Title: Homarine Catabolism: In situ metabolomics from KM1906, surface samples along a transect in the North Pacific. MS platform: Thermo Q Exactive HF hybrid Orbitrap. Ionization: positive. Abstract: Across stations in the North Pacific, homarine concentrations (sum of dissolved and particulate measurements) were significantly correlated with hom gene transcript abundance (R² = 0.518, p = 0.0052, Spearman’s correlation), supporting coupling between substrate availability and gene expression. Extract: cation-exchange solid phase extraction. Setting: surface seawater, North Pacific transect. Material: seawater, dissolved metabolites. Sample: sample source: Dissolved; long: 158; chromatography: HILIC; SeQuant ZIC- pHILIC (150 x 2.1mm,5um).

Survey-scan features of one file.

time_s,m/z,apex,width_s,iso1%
279,350.327,1.5e4,8,-
280,164.054,2.5e4,28,-
280,246.243,2.2e4,20,-
280,123.117,2.0e4,77,-
280,288.253,1.7e4,31,-
280,209.102,1.7e4,29,-
280,228.123,1.6e4,37,-
280,209.013,1.6e4,23,-
281,150.085,2.2e4,7,-
281,356.280,2.0e4,10,-
281,130.109,1.7e4,18,-
281,173.129,1.7e4,13,-
283,246.134,3.1e4,29,-
283,145.097,1.9e4,40,-
283,394.353,1.8e4,10,-
284,278.903,4.1e4,57,-
284,140.071,2.9e4,27,-
284,186.009,2.6e4,18,-
284,208.170,2.2e4,164,-
284,318.301,2.0e4,61,-
284,98.052,1.8e4,21,-
284,117.139,1.8e4,61,-
285,474.894,4.0e4,86,-
285,189.149,2.4e4,18,-
285,117.103,2.0e4,58,-
285,428.276,1.8e4,31,-
285,115.051,1.7e4,20,-
285,126.128,1.6e4,40,-
285,198.113,1.6e4,11,-
285,113.079,1.5e4,20,-
286,84.058,3.6e4,22,-
286,146.081,3.3e4,101,-
287,264.160,1.9e4,30,-
287,137.071,1.5e4,14,-
288,227.572,2.1e4,7,-
288,278.203,1.6e4,11,-
288,139.076,2.0e4,22,-
288,199.054,1.8e4,9,-
288,115.087,1.5e4,34,-
289,97.042,4.5e4,25,-
